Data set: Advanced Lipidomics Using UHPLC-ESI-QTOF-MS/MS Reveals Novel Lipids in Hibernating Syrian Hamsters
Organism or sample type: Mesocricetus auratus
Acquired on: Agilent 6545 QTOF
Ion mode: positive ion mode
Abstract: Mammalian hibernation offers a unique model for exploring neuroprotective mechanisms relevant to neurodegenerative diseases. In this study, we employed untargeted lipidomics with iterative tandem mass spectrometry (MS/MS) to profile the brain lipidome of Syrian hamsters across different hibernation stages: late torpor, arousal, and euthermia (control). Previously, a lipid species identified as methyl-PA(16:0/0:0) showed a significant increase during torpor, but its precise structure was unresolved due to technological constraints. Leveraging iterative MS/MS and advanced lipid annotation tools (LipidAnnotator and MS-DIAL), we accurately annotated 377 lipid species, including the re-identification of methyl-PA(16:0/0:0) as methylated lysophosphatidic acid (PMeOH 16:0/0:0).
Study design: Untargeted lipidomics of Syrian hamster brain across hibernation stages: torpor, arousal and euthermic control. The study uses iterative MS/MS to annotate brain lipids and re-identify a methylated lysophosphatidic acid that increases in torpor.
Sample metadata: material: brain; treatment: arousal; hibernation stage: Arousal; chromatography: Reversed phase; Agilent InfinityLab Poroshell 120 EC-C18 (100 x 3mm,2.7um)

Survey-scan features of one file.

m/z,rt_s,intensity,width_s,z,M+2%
666.638,676,1.1e3,15,-,-
618.570,676,1.1e3,13,-,-
400.345,676,1.1e3,38,-,-
495.479,676,8.4e2,23,-,-
279.159,676,7.6e2,23,-,-
711.588,676,7.2e2,18,-,-
816.634,676,6.1e2,7,-,-
138.091,676,5.6e2,62,-,-
454.371,676,5.4e2,4,-,-
684.557,677,2.9e3,9,1,-
902.629,677,1.7e3,7,1,-
960.469,677,1.6e3,9,1,-
461.286,677,1.5e3,58,-,-
401.348,677,1.2e3,39,-,-
419.275,677,1.0e3,36,-,-
896.684,677,9.9e2,7,1,-
758.569,677,9.3e2,11,-,-
842.604,677,8.8e2,7,-,-
705.485,677,6.5e2,6,-,-
936.527,677,6.1e2,6,-,-
338.254,677,6.1e2,66,-,-
484.385,677,5.6e2,16,-,-
515.347,677,5.5e2,4,-,-
457.321,678,3.0e3,9,1,-
725.583,678,2.8e3,7,1,-
689.512,678,2.6e3,7,1,-
437.352,678,2.2e3,8,-,-
781.592,678,1.4e3,5,-,-
814.513,678,1.4e3,9,1,-
415.274,678,1.3e3,10,-,-
726.539,678,8.9e2,10,-,-
636.592,678,8.7e2,5,-,-
952.523,678,8.1e2,9,-,-
571.431,678,7.4e2,8,-,-
586.467,678,6.6e2,14,-,-
818.638,678,6.5e2,6,-,-
385.179,678,6.4e2,58,-,-
854.525,679,3.3e3,9,1,20
429.289,679,3.2e3,30,1,-
704.554,679,3.0e3,21,1,-
784.648,679,1.0e3,8,-,-
812.518,679,1.0e3,6,-,-
325.228,679,8.6e2,355,-,-
766.518,679,7.9e2,8,-,-
333.299,679,7.5e2,26,-,-
854.482,679,6.3e2,5,-,-
466.369,679,6.2e2,15,-,-
436.383,679,5.9e2,8,-,-
381.340,679,5.8e2,105,-,-
756.572,679,5.7e2,6,-,-
642.593,679,4.7e2,7,-,-
878.525,680,3.0e3,7,1,34
870.519,680,1.3e3,9,-,-
894.518,680,1.2e3,6,-,-
838.516,680,1.2e3,5,1,-
857.501,680,1.1e3,9,-,-
1480.108,680,9.1e2,4,-,-
881.508,680,9.1e2,6,-,-
465.387,680,7.9e2,8,-,-
465.332,680,7.6e2,27,-,-
830.481,680,7.4e2,7,-,-
976.521,680,7.2e2,5,-,-
699.659,680,6.9e2,5,-,-
836.520,680,6.6e2,5,-,-
725.676,681,1.4e3,5,1,-
984.470,681,1.1e3,7,1,-
782.570,681,9.9e2,11,-,-
711.661,681,9.8e2,5,-,-
443.345,681,9.6e2,52,-,-
692.517,681,7.4e2,5,-,-
790.513,681,7.2e2,5,-,-
739.691,681,7.1e2,4,-,-
670.536,682,2.4e3,6,1,-
686.534,682,1.1e3,6,-,-
610.515,682,1.1e3,6,-,-
639.636,682,9.0e2,5,-,-
611.605,682,8.4e2,4,-,-
319.284,682,7.5e2,29,-,-
439.382,683,2.0e3,418,-,-
1205.038,683,1.2e3,5,1,-
336.311,683,8.5e2,41,-,-
143.125,683,8.4e2,81,-,-
355.368,683,7.4e2,31,-,-
617.513,684,2.4e3,6,1,-
599.502,684,1.4e3,6,-,-
313.274,684,1.4e3,6,-,-
532.530,684,6.1e2,10,-,-
519.379,684,5.5e2,7,-,-
655.470,685,3.1e3,7,1,18
513.420,685,1.7e3,426,-,-
377.330,685,1.6e3,421,-,-
552.484,685,5.1e2,9,-,-
800.556,686,3.5e3,8,1,-
1024.284,686,2.3e3,7,1,52
1023.283,686,2.0e3,7,-,-
982.256,686,1.3e3,8,1,100
363.310,686,1.0e3,51,-,-
837.625,686,7.7e2,4,-,-
133.086,686,6.7e2,108,-,-
816.693,687,2.1e3,8,1,-
863.625,687,1.6e3,11,-,-
842.541,687,1.6e3,6,-,-
972.531,687,1.1e3,5,-,-
785.085,687,9.9e2,4,-,-
930.542,687,9.4e2,5,-,-
964.582,687,9.1e2,4,-,-
948.586,687,8.9e2,9,-,-
416.373,687,5.4e2,23,-,-
860.614,688,2.5e3,7,1,-
104.107,688,1.8e3,16,-,-
445.381,688,1.7e3,40,-,-
857.700,688,1.4e3,7,-,-
804.594,688,1.4e3,9,-,-
610.594,688,9.9e2,10,-,-
110.084,688,7.2e2,12,-,-
464.429,688,6.3e2,9,-,-
652.412,688,5.8e2,12,-,-
882.713,689,3.4e3,6,1,24
928.646,689,7.7e2,4,-,-
862.626,690,2.6e3,6,-,-
643.529,690,2.3e3,6,1,-
738.624,690,2.1e3,6,-,-
625.519,690,2.0e3,5,1,-
453.398,690,1.5e3,122,-,-
541.451,690,1.4e3,81,-,-
798.092,690,1.1e3,5,-,-
594.351,690,1.1e3,8,-,-
190.126,690,6.2e2,6,-,-
776.558,691,3.5e3,16,1,-
794.593,691,1.7e3,6,-,-
435.266,691,1.5e3,227,-,-
792.548,691,1.3e3,11,-,-
865.646,691,8.9e2,9,-,-
913.708,691,6.0e2,16,-,-
952.612,692,3.4e3,5,1,-
767.579,692,1.1e3,6,-,-
888.647,692,1.0e3,4,-,-
881.682,692,8.5e2,17,-,-
493.420,692,8.2e2,36,-,-
457.410,692,7.9e2,31,-,-
946.574,692,6.7e2,4,-,-
868.557,693,3.4e3,7,1,44
852.587,693,2.4e3,7,1,28
615.490,693,2.2e3,19,1,-
1576.223,693,2.2e3,4,1,-
918.600,693,2.2e3,6,1,-
990.599,693,1.7e3,6,1,-
998.545,693,1.6e3,7,1,-
974.602,693,1.5e3,7,1,-
610.541,693,1.5e3,8,1,-
742.537,693,1.5e3,5,-,-
956.555,693,1.4e3,7,-,-
628.356,693,1.4e3,9,-,-
862.699,693,1.1e3,6,-,-
399.354,693,1.0e3,48,-,-
908.592,693,9.7e2,4,-,-
904.574,693,9.2e2,4,-,-
465.388,693,8.8e2,10,-,-
686.552,693,5.8e2,11,-,-
340.393,694,2.2e3,202,1,-
751.620,694,9.1e2,6,-,-
834.608,694,6.1e2,13,-,-
676.635,695,1.9e3,5,-,-
571.461,695,1.7e3,43,-,-
506.390,695,1.5e3,416,-,-
372.320,695,1.2e3,62,-,-
405.368,695,1.2e3,61,-,-
449.395,695,1.1e3,39,-,-
413.266,695,1.0e3,36,-,-
645.498,695,9.3e2,35,-,-
715.548,695,9.3e2,10,-,-
666.628,695,6.8e2,8,-,-
878.633,696,1.9e3,5,-,-
572.452,696,1.8e3,74,-,-
612.591,696,1.8e3,4,-,-
450.341,696,1.3e3,54,-,-
600.520,696,1.1e3,18,-,-
833.652,696,1.1e3,6,-,-
427.387,696,8.6e2,33,-,-
858.714,697,2.1e3,4,-,-
641.545,697,1.8e3,16,1,-
872.536,697,1.4e3,4,-,-
806.632,697,1.4e3,4,-,-
916.742,697,9.4e2,4,-,-
202.217,697,9.0e2,42,-,-
571.429,697,7.8e2,15,-,-
673.529,697,7.6e2,36,-,-
753.598,697,7.5e2,6,-,-
529.422,697,7.1e2,10,-,-
309.228,697,6.9e2,5,-,-
936.617,698,3.4e3,4,-,-
716.556,698,2.5e3,8,1,-
636.558,698,1.7e3,8,-,-
477.368,698,1.4e3,34,-,-
695.636,698,9.6e2,6,-,-
285.334,698,8.5e2,61,-,-
800.556,699,3.5e3,5,1,-
388.394,699,2.8e3,419,-,-
844.696,699,2.7e3,4,1,-
816.550,699,2.4e3,6,1,-
